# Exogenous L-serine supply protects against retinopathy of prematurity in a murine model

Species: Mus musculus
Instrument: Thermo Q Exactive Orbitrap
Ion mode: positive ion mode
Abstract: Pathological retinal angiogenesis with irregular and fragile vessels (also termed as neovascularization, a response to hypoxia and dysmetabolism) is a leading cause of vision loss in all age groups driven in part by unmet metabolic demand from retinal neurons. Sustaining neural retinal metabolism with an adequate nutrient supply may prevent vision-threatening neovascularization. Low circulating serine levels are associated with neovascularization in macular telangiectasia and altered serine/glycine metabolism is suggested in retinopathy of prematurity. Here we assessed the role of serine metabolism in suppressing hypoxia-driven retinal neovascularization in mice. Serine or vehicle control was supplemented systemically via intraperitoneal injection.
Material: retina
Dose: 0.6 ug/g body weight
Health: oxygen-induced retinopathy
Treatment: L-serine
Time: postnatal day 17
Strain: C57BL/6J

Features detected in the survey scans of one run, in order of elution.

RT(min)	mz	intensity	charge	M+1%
3.34	376.1279	7.9e4	-	-
3.34	194.8853	6.1e4	-	-
3.34	862.6290	4.8e4	-	-
3.34	185.1278	4.3e4	-	-
3.34	766.5326	4.2e4	-	-
3.34	326.8428	4.1e4	-	-
3.34	740.5206	4.0e4	-	-
3.34	99.0807	3.7e4	-	-
3.34	144.1015	3.1e4	-	-
3.37	127.0864	3.0e5	-	-
3.37	85.0400	2.9e5	-	-
3.37	136.0866	2.8e5	-	-
3.37	138.0658	2.7e5	-	-
3.37	86.0604	2.6e5	-	-
3.37	167.0922	2.5e5	-	-
3.37	152.0814	2.5e5	-	-
3.37	88.0509	2.2e5	-	-
3.37	95.0606	2.1e5	-	-
3.37	111.0554	1.9e5	-	-
3.37	166.0969	1.7e5	-	-
3.37	88.0760	1.7e5	-	-
3.37	123.0664	1.6e5	-	-
3.37	81.0451	1.5e5	-	-
3.37	412.3046	1.3e5	-	-
3.37	102.0915	1.2e5	-	-
3.37	84.0448	1.2e5	-	-
3.37	165.1129	1.1e5	-	-
3.37	169.0715	9.9e4	-	-
3.37	90.0917	9.9e4	-	-
3.37	109.0761	8.4e4	-	-
3.37	72.0813	8.3e4	-	-
3.37	123.0551	7.8e4	-	-
3.37	116.0705	7.3e4	-	-
3.37	128.1068	6.9e4	-	-
3.37	335.2205	4.9e4	-	-
3.37	256.2989	4.4e4	-	-
3.39	383.0136	2.8e5	-	-
3.39	343.0384	2.7e5	-	-
3.39	140.1430	2.7e5	-	-
3.39	358.2575	2.4e5	-	-
3.39	181.0586	2.3e5	-	-
3.39	228.1950	2.1e5	-	-
3.39	315.1320	2.0e5	-	-
3.39	198.1845	2.0e5	-	-
3.39	116.0528	1.9e5	-	-
3.39	166.0413	1.8e5	-	-
3.39	328.2469	1.6e5	-	-
3.39	167.1062	1.6e5	-	-
3.39	222.0852	1.6e5	-	-
3.39	214.1795	1.5e5	-	-
3.39	180.1740	1.5e5	-	-
3.39	555.1150	1.5e5	-	-
3.39	189.0459	1.4e5	-	-
3.39	117.0910	1.3e5	-	-
3.39	177.0540	1.3e5	-	-
3.39	188.0367	1.3e5	-	-
3.39	163.0304	1.2e5	-	-
3.39	210.1693	1.2e5	-	-
3.39	147.0103	1.1e5	-	-
3.39	323.2052	1.0e5	-	-
3.39	291.0704	9.9e4	-	-
3.39	338.3405	9.8e4	-	-
3.39	233.0043	9.4e4	-	-
3.39	128.0526	8.7e4	-	-
3.39	389.0074	8.6e4	-	-
3.39	161.0955	8.4e4	-	-
3.39	185.1166	7.9e4	-	-
3.39	382.2576	7.7e4	-	-
3.39	230.1742	7.2e4	-	-
3.39	93.0702	6.4e4	-	-
3.39	778.5361	6.3e4	-	-
3.39	429.0390	6.1e4	-	-
3.39	880.5746	6.0e4	-	-
3.39	327.0070	5.5e4	-	-
3.39	209.1165	5.3e4	-	-
3.39	171.1374	5.2e4	-	-
3.39	123.1167	4.9e4	-	-
3.39	107.0856	4.8e4	-	-
3.39	304.9142	4.6e4	-	-
3.39	854.5661	4.6e4	-	-
3.39	151.1113	4.4e4	-	-
3.39	181.1216	3.8e4	-	-
3.39	629.0524	3.3e4	-	-
3.41	279.0766	2.9e5	-	-
3.41	553.1179	2.5e5	-	-
3.41	266.1044	1.3e5	-	-
3.41	275.1414	7.9e4	-	-
3.41	259.0196	6.9e4	-	-
3.41	399.0085	5.2e4	-	-
3.41	145.0790	4.4e4	-	-
3.41	270.3144	3.8e4	-	-
3.41	177.0460	3.3e4	-	-
3.44	288.2158	3.0e5	-	-
3.44	111.0917	2.7e5	-	-
3.44	121.9661	1.2e5	-	-
3.44	120.0111	1.2e5	-	-
3.44	324.8446	9.9e4	-	-
3.44	105.9535	9.8e4	-	-
3.44	322.8463	6.3e4	-	-
3.44	223.9489	5.7e4	-	-
